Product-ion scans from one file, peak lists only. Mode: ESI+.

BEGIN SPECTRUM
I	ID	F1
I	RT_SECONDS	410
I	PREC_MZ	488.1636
# m/z, Intensität
120.9663, 147
136.9403, 999
202.9695, 149
218.9433, 153
END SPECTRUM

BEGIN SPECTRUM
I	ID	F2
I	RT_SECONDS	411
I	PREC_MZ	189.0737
# m/z, Intensität
119.0493, 35
133.0374, 139
160.0175, 29
160.0483, 11
161.0015, 60
178.0216, 17
178.0283, 135
178.0589, 999
178.0858, 37
178.1228, 190
178.1589, 15
END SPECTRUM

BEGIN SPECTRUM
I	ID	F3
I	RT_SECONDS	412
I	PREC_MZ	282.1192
# m/z, Intensität
82.0651, 35
97.0283, 20
108.0443, 145
115.0388, 12
125.0709, 307
126.0786, 17
149.0233, 47
182.0965, 46
240.0864, 410
257.1129, 560
257.3030, 999
END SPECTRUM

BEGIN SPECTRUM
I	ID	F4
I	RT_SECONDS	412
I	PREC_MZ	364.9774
# m/z, Intensität
230.0879, 13
232.0671, 19
248.0983, 11
257.0423, 11
258.0464, 47
274.0775, 66
276.0570, 19
290.0729, 24
292.0883, 77
300.0569, 35
318.0680, 999
END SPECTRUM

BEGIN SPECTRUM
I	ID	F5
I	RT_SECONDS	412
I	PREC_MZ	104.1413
# m/z, Intensität
77.0386, 216
95.0492, 999
102.0464, 112
END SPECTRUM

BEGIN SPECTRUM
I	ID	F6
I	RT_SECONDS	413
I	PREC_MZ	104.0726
# m/z, Intensität
102.0914, 14
102.1276, 999
END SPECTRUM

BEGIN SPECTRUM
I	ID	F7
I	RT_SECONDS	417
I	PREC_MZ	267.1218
# m/z, Intensität
141.0483, 320
199.1081, 16
200.1219, 247
203.0528, 999
244.0796, 67
244.1113, 38
244.1657, 53
END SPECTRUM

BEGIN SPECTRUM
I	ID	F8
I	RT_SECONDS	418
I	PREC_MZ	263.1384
# m/z, Intensität
139.1041, 23
162.9981, 277
181.0085, 999
206.0337, 24
END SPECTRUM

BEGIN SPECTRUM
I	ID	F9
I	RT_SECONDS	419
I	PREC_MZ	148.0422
# m/z, Intensität
84.0807, 32
144.1018, 999
END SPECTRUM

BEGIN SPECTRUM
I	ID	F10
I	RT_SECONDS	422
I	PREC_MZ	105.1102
# m/z, Intensität
104.1070, 999
END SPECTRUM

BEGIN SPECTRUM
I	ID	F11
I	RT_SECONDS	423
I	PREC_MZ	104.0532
# m/z, Intensität
84.0443, 21
102.0550, 780
102.0914, 27
102.1277, 999
END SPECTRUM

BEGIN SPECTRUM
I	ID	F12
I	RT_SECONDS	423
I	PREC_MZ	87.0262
# m/z, Intensität
86.0599, 999
86.0963, 958
END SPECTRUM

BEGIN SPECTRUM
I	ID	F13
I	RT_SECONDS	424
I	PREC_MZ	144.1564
# m/z, Intensität
75.2134, 159
77.1761, 145
81.6700, 146
97.0760, 162
97.1588, 147
98.7842, 140
103.5411, 153
111.1993, 120
112.0997, 152
132.6403, 125
141.0659, 999
END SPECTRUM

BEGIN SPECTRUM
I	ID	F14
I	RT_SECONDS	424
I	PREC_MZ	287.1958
# m/z, Intensität
126.0847, 42
141.9933, 227
142.9917, 47
142.9968, 91
144.0090, 53
147.9189, 41
148.9407, 41
172.1243, 44
175.9809, 39
204.0642, 37
223.9219, 44
236.7313, 40
264.0161, 999
272.8427, 35
273.1799, 43
END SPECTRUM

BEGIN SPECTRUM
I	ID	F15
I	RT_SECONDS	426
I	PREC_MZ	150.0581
# m/z, Intensität
84.6295, 132
89.1620, 158
90.0512, 164
94.5204, 150
97.2087, 999
109.9776, 181
119.2185, 166
END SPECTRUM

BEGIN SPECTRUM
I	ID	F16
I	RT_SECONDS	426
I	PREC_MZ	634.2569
# m/z, Intensität
136.9400, 68
165.9666, 47
166.9698, 15
195.9771, 999
234.9166, 28
293.9536, 47
END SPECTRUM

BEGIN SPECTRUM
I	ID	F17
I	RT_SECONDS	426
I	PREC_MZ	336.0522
# m/z, Intensität
271.1436, 55
284.1149, 16
299.1383, 999
END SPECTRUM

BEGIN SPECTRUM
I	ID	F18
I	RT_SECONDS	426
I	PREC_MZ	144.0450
# m/z, Intensität
115.8362, 26
116.9720, 157
140.0370, 999
140.1071, 30
140.1210, 30
140.1264, 235
END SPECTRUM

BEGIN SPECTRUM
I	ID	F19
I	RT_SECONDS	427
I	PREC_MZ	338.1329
# m/z, Intensität
140.0678, 24
143.0314, 151
159.9080, 12
182.0786, 246
201.0602, 14
202.0688, 19
204.0988, 17
212.0890, 16
222.1095, 47
240.1211, 11
258.1308, 18
266.0995, 82
284.1095, 77
302.0099, 54
302.1202, 999
END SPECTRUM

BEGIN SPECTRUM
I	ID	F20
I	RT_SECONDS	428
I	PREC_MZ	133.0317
# m/z, Intensität
84.0807, 999
130.0650, 76
130.0861, 254
END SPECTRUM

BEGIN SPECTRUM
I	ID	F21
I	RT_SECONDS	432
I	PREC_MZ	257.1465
# m/z, Intensität
102.0547, 27
112.0731, 92
113.0764, 124
144.9928, 497
145.9964, 357
163.0035, 10
217.0608, 10
235.0618, 257
235.0802, 999
END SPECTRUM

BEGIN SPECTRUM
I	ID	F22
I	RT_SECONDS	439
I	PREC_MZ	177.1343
# m/z, Intensität
83.0603, 12
84.0636, 15
89.0707, 13
97.0714, 14
98.0792, 15
109.0759, 39
110.0792, 158
124.0868, 192
125.0840, 141
125.0900, 999
126.0740, 14
171.0955, 280
171.1489, 24
END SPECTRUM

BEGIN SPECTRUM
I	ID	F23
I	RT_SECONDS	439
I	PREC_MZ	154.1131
# m/z, Intensität
84.0808, 999
129.1023, 12
130.0863, 349
147.1128, 40
END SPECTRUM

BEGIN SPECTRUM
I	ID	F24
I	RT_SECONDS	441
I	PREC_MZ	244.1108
# m/z, Intensität
114.0661, 999
END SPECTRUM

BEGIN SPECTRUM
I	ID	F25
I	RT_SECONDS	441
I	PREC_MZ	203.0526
# m/z, Intensität
173.0296, 104
191.0401, 999
191.0754, 12
END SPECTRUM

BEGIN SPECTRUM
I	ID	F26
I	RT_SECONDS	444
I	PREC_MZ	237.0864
# m/z, Intensität
115.0041, 17
119.0492, 85
120.0031, 94
153.1385, 21
163.0390, 21
164.0294, 999
172.1417, 16
178.1225, 130
222.1123, 371
233.2764, 17
END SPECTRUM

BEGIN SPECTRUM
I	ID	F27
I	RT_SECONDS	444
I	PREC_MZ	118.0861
# m/z, Intensität
116.0705, 999
END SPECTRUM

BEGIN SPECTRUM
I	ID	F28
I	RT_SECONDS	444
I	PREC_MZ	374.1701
# m/z, Intensität
83.0856, 35
85.0285, 752
144.1020, 33
149.1326, 45
167.1431, 58
185.1540, 13
210.0502, 28
269.1745, 297
328.2479, 999
END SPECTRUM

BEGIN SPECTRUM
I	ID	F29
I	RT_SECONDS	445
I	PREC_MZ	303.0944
# m/z, Intensität
125.1076, 35
146.0123, 26
164.0229, 203
171.0443, 20
172.0284, 36
182.0335, 196
191.1068, 37
192.0545, 18
199.0750, 30
217.0862, 72
225.0548, 16
231.0652, 52
235.0954, 15
243.0652, 211
261.0757, 999
279.0860, 191
284.0918, 158
284.3314, 17
END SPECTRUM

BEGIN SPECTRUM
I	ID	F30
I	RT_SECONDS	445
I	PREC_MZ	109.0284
# m/z, Intensität
84.5278, 660
86.1948, 841
97.1484, 658
103.5289, 813
104.9921, 999
END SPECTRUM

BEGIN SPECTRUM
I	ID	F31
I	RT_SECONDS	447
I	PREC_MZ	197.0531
# m/z, Intensität
75.0756, 197
77.0912, 20
120.0947, 32
122.0843, 282
122.1104, 10
138.1053, 119
167.1035, 133
167.1162, 35
185.0769, 12
185.1271, 999
END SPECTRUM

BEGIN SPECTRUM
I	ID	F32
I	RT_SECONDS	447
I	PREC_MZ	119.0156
# m/z, Intensität
86.0711, 144
99.0803, 607
116.0664, 260
116.0696, 999
116.1066, 122
END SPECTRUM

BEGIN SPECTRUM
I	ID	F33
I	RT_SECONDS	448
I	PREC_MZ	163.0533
# m/z, Intensität
159.0278, 999
159.1491, 19
END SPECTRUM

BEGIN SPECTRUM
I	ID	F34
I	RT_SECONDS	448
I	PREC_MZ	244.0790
# m/z, Intensität
114.0661, 999
END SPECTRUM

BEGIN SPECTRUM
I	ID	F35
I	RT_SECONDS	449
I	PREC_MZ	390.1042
# m/z, Intensität
104.9924, 62
172.9797, 18
173.0298, 999
186.9954, 46
END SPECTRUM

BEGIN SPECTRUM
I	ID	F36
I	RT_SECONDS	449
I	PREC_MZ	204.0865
# m/z, Intensität
84.0809, 10
130.0863, 19
191.0767, 999
191.1389, 16
END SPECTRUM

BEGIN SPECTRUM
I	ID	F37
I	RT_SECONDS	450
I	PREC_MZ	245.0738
# m/z, Intensität
114.0661, 999
115.0633, 159
115.0694, 750
228.2318, 12
228.2678, 11
END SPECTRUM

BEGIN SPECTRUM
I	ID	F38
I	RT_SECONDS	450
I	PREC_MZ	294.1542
# m/z, Intensität
89.9270, 28
175.0759, 27
185.1429, 26
195.9625, 29
229.0491, 341
247.0598, 272
255.0373, 223
265.0699, 40
270.0751, 47
273.0481, 999
273.1453, 32
291.0488, 41
END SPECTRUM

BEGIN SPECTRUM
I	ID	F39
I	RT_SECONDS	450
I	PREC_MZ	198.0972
# m/z, Intensität
126.0912, 25
168.1017, 72
186.1123, 999
END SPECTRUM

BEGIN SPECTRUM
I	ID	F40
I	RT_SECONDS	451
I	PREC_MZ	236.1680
# m/z, Intensität
130.0649, 46
132.0439, 13
157.0759, 14
158.0598, 70
175.0864, 999
186.0549, 12
204.0652, 41
221.0917, 450
END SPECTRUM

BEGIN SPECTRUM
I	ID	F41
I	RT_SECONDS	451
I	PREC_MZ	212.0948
# m/z, Intensität
120.0031, 999
202.0453, 59
END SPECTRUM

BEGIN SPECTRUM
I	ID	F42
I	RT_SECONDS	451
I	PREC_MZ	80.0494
# m/z, Intensität
75.2147, 758
77.1954, 882
77.8329, 999
78.4580, 769
END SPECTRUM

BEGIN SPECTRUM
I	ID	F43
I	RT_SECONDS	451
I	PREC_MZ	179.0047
# m/z, Intensität
90.9767, 36
98.0577, 24
104.9923, 52
173.0298, 999
END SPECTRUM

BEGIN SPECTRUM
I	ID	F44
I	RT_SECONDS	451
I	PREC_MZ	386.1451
# m/z, Intensität
118.0862, 274
258.9389, 220
294.9050, 273
336.0054, 244
336.1927, 999
END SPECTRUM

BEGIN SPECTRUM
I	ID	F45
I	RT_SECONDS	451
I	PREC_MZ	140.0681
# m/z, Intensität
75.8782, 167
105.0893, 166
127.8733, 206
135.0026, 999
END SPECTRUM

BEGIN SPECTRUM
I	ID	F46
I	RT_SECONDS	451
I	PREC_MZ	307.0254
# m/z, Intensität
102.0721, 48
116.9922, 104
132.0033, 75
148.9643, 222
149.9682, 87
163.9752, 385
164.9790, 104
165.9911, 255
183.1198, 53
190.1558, 56
200.9846, 54
237.1962, 63
285.9983, 999
286.3105, 304
END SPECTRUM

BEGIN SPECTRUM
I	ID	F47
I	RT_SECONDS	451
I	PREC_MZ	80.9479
# m/z, Intensität
75.6913, 13
78.0672, 999
END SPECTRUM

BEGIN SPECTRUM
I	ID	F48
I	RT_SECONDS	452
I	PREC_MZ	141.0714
# m/z, Intensität
82.8132, 999
85.9034, 986
86.4394, 824
109.1357, 863
109.4857, 804
114.3789, 815
127.0568, 849
END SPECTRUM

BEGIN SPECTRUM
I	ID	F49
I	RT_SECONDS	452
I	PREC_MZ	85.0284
# m/z, Intensität
82.0652, 999
END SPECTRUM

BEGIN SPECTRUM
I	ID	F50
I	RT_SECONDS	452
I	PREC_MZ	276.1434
# m/z, Intensität
136.0483, 999
END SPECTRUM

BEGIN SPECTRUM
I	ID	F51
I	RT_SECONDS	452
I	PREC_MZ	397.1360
# m/z, Intensität
159.9980, 24
177.0245, 999
199.0063, 10
217.0169, 45
259.0273, 14
281.0091, 26
END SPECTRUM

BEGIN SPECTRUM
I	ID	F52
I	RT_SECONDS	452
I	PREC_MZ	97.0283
# m/z, Intensität
91.0291, 50
91.0543, 999
END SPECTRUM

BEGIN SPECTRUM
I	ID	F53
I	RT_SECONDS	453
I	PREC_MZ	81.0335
# m/z, Intensität
78.5025, 999
END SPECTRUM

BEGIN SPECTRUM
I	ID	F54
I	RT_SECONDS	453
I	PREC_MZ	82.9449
# m/z, Intensität
80.9479, 15
81.0335, 999
END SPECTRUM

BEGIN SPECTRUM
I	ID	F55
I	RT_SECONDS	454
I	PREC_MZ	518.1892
# m/z, Intensität
174.0915, 115
226.1072, 12
228.1230, 36
240.1230, 131
372.1802, 14
383.0626, 11
383.1962, 11
384.1803, 14
401.2067, 999
END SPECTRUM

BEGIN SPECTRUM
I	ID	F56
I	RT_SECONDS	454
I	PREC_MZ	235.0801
# m/z, Intensität
85.0283, 524
86.0317, 308
144.0653, 19
144.1018, 10
145.1050, 17
159.0650, 101
160.0684, 242
195.9572, 12
219.0348, 13
219.0761, 970
219.1419, 999
END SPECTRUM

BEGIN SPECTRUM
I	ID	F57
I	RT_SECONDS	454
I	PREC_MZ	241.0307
# m/z, Intensität
112.0505, 999
147.0552, 27
190.0611, 75
208.0716, 16
END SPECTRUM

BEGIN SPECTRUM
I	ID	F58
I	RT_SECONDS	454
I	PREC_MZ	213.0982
# m/z, Intensität
78.0508, 12
86.0964, 13
87.9769, 999
105.0034, 636
117.0034, 126
142.9827, 382
150.0769, 12
157.0759, 13
160.0094, 99
185.9887, 18
186.0548, 18
203.0152, 188
203.0814, 51
END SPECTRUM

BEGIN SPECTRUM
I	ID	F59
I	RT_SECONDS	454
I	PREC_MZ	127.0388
# m/z, Intensität
75.0756, 999
122.0844, 280
END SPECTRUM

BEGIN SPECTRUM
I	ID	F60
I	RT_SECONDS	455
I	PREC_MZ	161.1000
# m/z, Intensität
98.0963, 999
138.1276, 26
155.1541, 142
END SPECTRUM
